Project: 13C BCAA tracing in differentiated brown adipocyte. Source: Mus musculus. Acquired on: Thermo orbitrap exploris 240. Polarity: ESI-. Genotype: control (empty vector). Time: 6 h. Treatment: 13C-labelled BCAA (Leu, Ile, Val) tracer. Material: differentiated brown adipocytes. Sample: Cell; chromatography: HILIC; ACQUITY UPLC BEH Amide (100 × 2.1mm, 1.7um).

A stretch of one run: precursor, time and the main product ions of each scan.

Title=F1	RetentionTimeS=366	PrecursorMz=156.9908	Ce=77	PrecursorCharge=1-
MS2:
59.0138 100
END

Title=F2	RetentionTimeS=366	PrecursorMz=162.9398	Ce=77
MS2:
45.9935 5,
61.9883 100,
68.0255 5,
71.0140 3,
72.9932 4,
101.0247 4,
118.9926 75,
119.0503 3
END

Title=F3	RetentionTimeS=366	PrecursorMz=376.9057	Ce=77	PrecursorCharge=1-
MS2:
59.0138 100,
141.0169 37,
156.9909 7,
220.8873 3,
222.8855 3
END

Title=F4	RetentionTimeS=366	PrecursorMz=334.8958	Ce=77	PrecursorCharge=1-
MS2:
59.0138 100,
59.9853 8,
72.9696 9,
99.0066 8,
130.9390 3,
141.0169 9,
156.9910 4,
236.8612 32,
236.9188 5
END

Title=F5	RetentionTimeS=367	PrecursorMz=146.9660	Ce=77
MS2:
45.9934 2,
61.9883 100
END

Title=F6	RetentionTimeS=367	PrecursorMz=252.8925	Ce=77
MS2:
57.9758 6,
59.0138 100,
72.9929 4,
168.0888 4,
193.0940 5,
207.1394 4,
209.1556 4,
239.2623 4
END

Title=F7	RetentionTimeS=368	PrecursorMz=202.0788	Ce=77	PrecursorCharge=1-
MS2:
59.0138 100,
61.9883 41,
87.8711 6,
121.0885 8,
161.0125 6
END

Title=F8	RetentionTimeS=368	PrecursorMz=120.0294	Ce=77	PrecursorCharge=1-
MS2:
42.0117 3,
57.0257 6,
58.0291 7,
61.9884 14,
65.0709 3,
75.0362 97,
76.0396 100,
79.9573 5,
111.1194 3,
120.0298 13
END

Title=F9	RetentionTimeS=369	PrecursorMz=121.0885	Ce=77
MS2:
61.0204 1,
61.9883 1,
76.0396 3,
121.0885 100
END

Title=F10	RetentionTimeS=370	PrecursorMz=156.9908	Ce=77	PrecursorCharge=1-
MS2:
59.0138 100
END

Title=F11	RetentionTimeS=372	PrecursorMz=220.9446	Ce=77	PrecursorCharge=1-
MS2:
56.9959 9,
59.0138 100,
59.9852 11,
99.0063 7,
178.9842 3
END

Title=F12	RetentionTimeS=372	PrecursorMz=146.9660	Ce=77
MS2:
45.9934 3,
61.9883 100
END

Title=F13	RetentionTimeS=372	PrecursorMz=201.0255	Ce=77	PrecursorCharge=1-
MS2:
59.0138 100,
157.0357 6,
159.0151 3,
201.0254 12
END

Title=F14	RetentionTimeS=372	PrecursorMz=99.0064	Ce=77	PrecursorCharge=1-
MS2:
59.0138 100,
71.0139 3,
99.0094 3
END

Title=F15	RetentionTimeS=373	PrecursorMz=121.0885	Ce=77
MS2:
58.0290 1,
76.0395 4,
93.0345 1,
121.0885 100
END

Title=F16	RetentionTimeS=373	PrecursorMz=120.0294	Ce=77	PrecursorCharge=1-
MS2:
57.0257 7,
58.0291 9,
61.9883 14,
75.0362 91,
76.0396 100,
79.9574 5,
110.1021 2,
116.1305 3,
120.0295 11
END

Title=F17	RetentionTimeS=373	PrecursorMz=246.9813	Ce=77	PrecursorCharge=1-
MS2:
59.0138 100,
123.0312 3,
141.0170 44,
164.9787 3,
165.0408 2
END

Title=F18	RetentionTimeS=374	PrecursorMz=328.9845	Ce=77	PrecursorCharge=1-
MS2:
59.0138 100,
141.0169 78,
158.0131 2,
164.9781 5,
246.9812 39
END

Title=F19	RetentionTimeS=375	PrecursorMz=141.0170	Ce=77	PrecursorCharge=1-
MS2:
59.0138 100
END

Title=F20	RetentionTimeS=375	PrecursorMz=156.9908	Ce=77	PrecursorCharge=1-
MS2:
59.0138 100,
112.9224 3
END

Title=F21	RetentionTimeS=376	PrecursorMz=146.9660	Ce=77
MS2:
45.9934 3,
61.9883 100
END

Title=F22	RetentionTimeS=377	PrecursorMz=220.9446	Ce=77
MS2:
56.9959 2,
59.0138 100,
59.9854 4,
73.0294 2,
99.0066 7,
161.0456 3,
178.9843 5
END

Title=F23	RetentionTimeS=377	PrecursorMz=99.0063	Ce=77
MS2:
59.0138 100,
99.0093 3
END

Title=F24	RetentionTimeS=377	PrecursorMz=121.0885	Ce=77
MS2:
42.0404 1,
42.9615 1,
47.9078 1,
61.0204 1,
75.0705 1,
76.0396 3,
121.0886 100
END

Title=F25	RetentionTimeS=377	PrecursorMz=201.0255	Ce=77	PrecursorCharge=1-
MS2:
59.0139 100,
157.0357 7,
201.0253 10
END

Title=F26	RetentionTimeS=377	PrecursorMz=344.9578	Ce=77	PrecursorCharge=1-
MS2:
59.0138 100,
99.0065 4,
141.0170 83,
246.9810 9
END

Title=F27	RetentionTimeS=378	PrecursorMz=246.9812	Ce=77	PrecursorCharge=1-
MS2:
59.0138 100,
61.9884 3,
141.0169 41,
164.9784 3
END

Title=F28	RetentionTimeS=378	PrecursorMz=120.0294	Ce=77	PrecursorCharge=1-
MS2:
45.0258 3,
56.9694 3,
57.0258 9,
58.0291 8,
61.9884 14,
70.0963 3,
75.0362 97,
76.0396 100,
79.9574 51,
89.9654 3,
97.9455 3,
107.0356 3,
120.0297 13
END

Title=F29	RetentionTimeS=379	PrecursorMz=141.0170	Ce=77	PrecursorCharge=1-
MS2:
59.0139 100
END

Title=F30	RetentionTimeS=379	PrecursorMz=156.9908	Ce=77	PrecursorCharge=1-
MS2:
59.0139 100,
112.9226 4
END

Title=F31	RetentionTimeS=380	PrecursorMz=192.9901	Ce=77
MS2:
45.9935 2,
61.9884 100,
63.9625 7,
148.9401 6
END

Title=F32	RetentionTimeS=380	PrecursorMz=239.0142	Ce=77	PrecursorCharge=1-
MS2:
63.9624 91,
64.9703 10,
108.0125 100,
194.9642 9
END

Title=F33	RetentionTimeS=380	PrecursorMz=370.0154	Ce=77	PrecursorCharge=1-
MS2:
63.9625 70,
64.9703 7,
108.0125 100,
194.9642 14,
239.0144 11
END

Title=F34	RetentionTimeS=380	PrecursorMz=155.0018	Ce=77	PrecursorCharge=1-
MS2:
41.9986 4,
59.0139 100,
68.0292 3,
76.9702 7
END

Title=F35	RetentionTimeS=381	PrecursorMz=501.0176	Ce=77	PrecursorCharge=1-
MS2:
63.9624 65,
64.9702 7,
78.9591 5,
108.0125 100,
141.0173 2,
190.0155 3,
194.9641 14,
239.0142 22
END

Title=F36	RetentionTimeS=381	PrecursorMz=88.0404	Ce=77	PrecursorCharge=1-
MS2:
88.0404 100
END

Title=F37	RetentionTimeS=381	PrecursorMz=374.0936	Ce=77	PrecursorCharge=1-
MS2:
61.9883 100
END

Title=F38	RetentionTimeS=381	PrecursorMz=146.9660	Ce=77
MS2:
45.9934 3,
61.9884 100
END

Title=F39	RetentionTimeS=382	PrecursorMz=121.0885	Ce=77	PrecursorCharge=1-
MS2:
46.0016 1,
61.9884 1,
76.0396 4,
79.9575 1,
93.0343 1,
98.0021 1,
109.8889 1,
121.0886 100
END

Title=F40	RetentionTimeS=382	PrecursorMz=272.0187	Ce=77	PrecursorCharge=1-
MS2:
59.0139 33,
61.9884 8,
63.9625 55,
99.9260 11,
108.0125 100,
116.9286 38,
141.0173 14,
167.9205 9,
190.0158 16
END

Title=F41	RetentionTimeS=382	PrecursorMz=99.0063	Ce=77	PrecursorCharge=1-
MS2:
59.0139 100,
71.0140 4,
99.0092 3
END

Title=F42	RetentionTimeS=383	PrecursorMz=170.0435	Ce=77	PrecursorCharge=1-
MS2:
59.0138 8,
88.0404 100
END

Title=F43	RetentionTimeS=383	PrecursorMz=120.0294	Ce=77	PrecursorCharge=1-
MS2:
57.0258 12,
58.0290 6,
61.9885 18,
75.0362 99,
76.0396 100,
79.9574 31,
120.0297 13
END

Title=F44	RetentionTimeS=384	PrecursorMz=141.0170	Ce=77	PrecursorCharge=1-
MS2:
59.0138 100
END

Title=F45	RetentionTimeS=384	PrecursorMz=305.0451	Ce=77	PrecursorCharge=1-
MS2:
59.0138 100,
141.0170 53,
225.0516 2
END

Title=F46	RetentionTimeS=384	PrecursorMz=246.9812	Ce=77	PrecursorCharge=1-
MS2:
59.0138 100,
141.0170 39,
164.9781 2,
182.9888 2
END

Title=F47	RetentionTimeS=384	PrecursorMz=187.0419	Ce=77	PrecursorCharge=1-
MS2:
44.0674 66,
49.9049 69,
53.0101 67,
131.0724 74,
145.0983 100,
163.9538 64,
165.1212 67,
179.8802 69
END

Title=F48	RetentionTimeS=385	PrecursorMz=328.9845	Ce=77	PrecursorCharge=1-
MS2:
59.0139 100,
141.0170 83,
164.9781 7,
182.9889 2,
246.9814 41
END

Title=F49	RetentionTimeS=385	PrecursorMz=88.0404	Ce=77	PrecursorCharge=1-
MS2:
43.0189 1,
88.0404 100
END

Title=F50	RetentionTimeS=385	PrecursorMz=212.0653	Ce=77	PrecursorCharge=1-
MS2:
88.0404 100,
112.0517 2,
130.0623 23
END

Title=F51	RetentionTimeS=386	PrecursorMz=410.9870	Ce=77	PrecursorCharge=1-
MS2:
59.0139 70,
141.0170 73,
164.9782 6,
246.9813 100,
328.9848 2
END

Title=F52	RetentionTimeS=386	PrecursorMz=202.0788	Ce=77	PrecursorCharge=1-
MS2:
47.9008 3,
59.0138 17,
61.9884 10,
64.9723 4,
121.0299 18,
121.0886 100
END

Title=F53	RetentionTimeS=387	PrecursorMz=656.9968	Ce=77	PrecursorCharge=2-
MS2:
141.0170 42,
164.9781 3,
246.9812 100,
270.9424 6,
328.9843 85,
352.9449 10,
410.9870 15,
434.9482 6,
516.9516 5,
598.9548 5
END

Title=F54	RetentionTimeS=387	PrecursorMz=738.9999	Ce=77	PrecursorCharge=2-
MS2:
164.9782 2,
246.9813 100,
270.9424 4,
328.9844 85,
352.9450 12,
410.9870 36,
434.9483 7,
516.9514 4,
598.9548 7,
680.9576 5
END

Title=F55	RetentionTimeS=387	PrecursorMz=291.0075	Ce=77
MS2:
59.0139 100,
127.0014 80,
141.0171 37
END

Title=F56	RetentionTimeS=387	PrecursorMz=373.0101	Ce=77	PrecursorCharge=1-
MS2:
59.0139 77,
127.0014 100,
141.0170 74
END

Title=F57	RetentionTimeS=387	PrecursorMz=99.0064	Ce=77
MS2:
59.0139 100,
99.0062 2
END

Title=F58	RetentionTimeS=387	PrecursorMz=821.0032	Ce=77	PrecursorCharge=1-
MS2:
141.0170 51,
164.9781 4,
246.9812 100,
270.9425 7,
328.9843 98,
352.9449 10,
410.9869 39,
434.9485 5,
516.9517 4,
598.9554 6,
680.9577 4
END

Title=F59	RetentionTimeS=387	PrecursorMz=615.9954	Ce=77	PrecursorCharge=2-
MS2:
141.0170 92,
188.9392 11,
204.9707 6,
246.9813 24,
247.9846 6,
270.9424 71,
286.9738 6,
328.9842 12,
329.9879 7,
352.9449 100,
434.9480 77,
516.9514 52,
598.9547 44,
680.9576 9
END

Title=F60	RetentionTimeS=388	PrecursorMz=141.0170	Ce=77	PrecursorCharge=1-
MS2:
59.0139 100
END

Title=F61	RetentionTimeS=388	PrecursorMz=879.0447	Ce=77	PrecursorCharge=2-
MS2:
223.0200 63,
305.0231 100,
387.0256 40,
469.0289 6
END

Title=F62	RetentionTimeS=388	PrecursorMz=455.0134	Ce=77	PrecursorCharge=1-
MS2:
59.0139 89,
127.0014 96,
141.0170 100,
209.0045 5,
223.0207 2
END

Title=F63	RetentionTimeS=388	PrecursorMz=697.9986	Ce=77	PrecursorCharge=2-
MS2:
188.9392 6,
204.9706 7,
246.9813 26,
247.9845 6,
270.9425 50,
286.9738 6,
328.9842 15,
329.9878 8,
352.9449 100,
434.9481 58,
516.9512 38,
598.9544 60,
599.9583 6,
680.9572 29
END

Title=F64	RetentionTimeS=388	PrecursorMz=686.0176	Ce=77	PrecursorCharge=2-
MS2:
223.0202 7,
246.9813 100,
270.9423 6,
276.0079 7,
328.9844 69,
352.9442 12,
358.0092 8,
410.9869 64,
411.9916 4,
434.9467 7,
492.9899 16,
516.9520 5,
574.9943 9,
598.9558 9
END

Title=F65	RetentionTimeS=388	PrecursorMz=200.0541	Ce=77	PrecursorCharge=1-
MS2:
72.0091 29,
74.0248 12,
118.0510 100
END

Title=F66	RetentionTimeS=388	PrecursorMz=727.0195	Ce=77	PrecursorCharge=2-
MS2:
223.0201 10,
246.9813 100,
270.9430 4,
305.0234 5,
328.9844 81,
352.9443 11,
410.9870 70,
411.9901 5,
434.9485 7,
492.9903 21,
574.9929 16,
598.9539 7,
656.9990 5,
680.9598 5
END

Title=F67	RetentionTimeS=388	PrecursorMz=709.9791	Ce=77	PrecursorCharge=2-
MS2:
188.9395 6,
246.9815 5,
270.9428 5,
294.9037 17,
376.9062 100,
377.9108 4,
458.9095 70,
540.9125 38,
622.9160 66,
623.9186 7,
704.9188 60,
705.9209 8,
786.9224 29,
868.9285 6
END

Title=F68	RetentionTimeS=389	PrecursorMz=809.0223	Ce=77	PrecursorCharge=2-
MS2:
188.9393 21,
200.0539 10,
223.0208 12,
246.9812 100,
328.9847 66,
352.9457 30,
410.9867 64,
434.9489 16,
492.9922 24,
506.8318 13,
574.9943 24,
598.9551 9,
762.9611 12,
834.8499 9
END

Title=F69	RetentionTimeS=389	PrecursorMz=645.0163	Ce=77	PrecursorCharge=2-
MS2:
141.0171 100,
150.5894 10,
200.0545 20,
246.9808 47,
270.9431 37,
328.9843 48,
352.9443 50,
402.7224 11,
410.9879 33,
434.9490 30,
492.9939 10,
516.9521 19,
598.9567 38,
717.9849 10
END

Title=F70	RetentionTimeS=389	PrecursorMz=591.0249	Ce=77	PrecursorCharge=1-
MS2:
141.0170 100,
181.0096 2,
223.0201 10,
246.9811 3,
263.0128 4
END

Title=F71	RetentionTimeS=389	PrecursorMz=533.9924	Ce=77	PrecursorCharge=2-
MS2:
118.0512 14,
141.0170 100,
142.0204 30,
204.9706 46,
246.9812 72,
247.9850 47,
270.9426 58,
286.9734 29,
287.9776 19,
328.9856 28,
329.9881 30,
352.9445 39,
434.9483 50,
516.9516 15
END

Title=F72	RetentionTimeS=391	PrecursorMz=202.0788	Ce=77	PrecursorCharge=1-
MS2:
45.9935 2,
59.0139 3,
61.9884 100,
72.0091 3,
118.0510 14,
121.0886 6,
159.0026 2
END

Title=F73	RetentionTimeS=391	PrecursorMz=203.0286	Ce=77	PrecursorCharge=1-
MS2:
59.0138 4,
61.9883 100,
72.0091 4,
118.0510 14,
121.0887 4,
159.0023 3,
203.0285 2
END

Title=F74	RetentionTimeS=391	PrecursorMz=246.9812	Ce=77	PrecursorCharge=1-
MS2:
59.0138 100,
141.0170 40,
164.9783 2
END

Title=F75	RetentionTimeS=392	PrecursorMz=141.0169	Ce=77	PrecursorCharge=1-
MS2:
59.0139 100
END

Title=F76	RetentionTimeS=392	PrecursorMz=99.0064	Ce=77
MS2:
59.0139 100
END

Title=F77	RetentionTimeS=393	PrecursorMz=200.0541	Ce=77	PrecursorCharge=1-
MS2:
59.0139 5,
72.0091 31,
74.0248 12,
118.0511 100
END

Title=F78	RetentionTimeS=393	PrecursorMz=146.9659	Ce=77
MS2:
45.9935 3,
61.9884 100
END

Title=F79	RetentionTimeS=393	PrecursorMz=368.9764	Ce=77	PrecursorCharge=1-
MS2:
59.0138 79,
99.0064 7,
141.0170 16,
188.9394 7,
204.9707 100,
246.9813 8,
286.9741 8
END

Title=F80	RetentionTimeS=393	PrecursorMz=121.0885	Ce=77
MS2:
40.0193 1,
42.0293 1,
47.9914 1,
75.9423 1,
76.0395 2,
93.0345 1,
99.8607 1,
116.0467 1,
121.0886 100
END

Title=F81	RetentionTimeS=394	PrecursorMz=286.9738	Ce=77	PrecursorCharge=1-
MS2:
59.0138 100,
59.9854 2,
79.9573 7,
80.9653 2,
99.0064 13,
141.0170 7,
166.0181 6,
167.0220 3,
188.9392 3,
204.9706 49,
246.9812 4
END

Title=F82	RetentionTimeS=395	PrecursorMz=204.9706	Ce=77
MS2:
59.0138 100,
99.0063 12,
122.9678 2,
204.9708 3
END

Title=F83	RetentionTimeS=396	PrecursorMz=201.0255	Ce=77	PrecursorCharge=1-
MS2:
45.9935 2,
59.0138 4,
61.9883 100,
72.0092 3,
101.9807 2,
118.0510 12
END

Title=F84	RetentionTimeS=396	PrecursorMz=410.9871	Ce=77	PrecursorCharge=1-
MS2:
59.0138 70,
141.0170 74,
164.9780 5,
246.9812 100
END

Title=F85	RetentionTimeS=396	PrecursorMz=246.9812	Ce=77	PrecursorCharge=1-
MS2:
59.0138 100,
141.0170 43,
164.9781 3
END

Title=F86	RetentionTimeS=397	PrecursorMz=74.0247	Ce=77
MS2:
74.0248 100
END

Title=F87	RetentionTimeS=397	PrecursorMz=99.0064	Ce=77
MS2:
59.0139 100
END

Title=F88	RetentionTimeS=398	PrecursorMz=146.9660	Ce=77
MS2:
45.9935 3,
61.9884 100
END

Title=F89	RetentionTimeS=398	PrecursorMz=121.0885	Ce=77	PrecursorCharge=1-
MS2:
40.0193 1,
61.9882 1,
76.0396 1,
111.0505 1,
121.0886 100
END

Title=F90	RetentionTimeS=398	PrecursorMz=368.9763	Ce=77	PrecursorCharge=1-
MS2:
59.0139 86,
59.9854 4,
61.9884 3,
99.0066 4,
141.0171 18,
188.9393 14,
204.9707 100,
246.9810 10,
286.9741 6
END

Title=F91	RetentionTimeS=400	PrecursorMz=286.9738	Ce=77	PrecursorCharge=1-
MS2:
56.9959 2,
59.0138 100,
99.0064 11,
141.0171 8,
188.9395 10,
204.9706 47,
232.9247 3
END
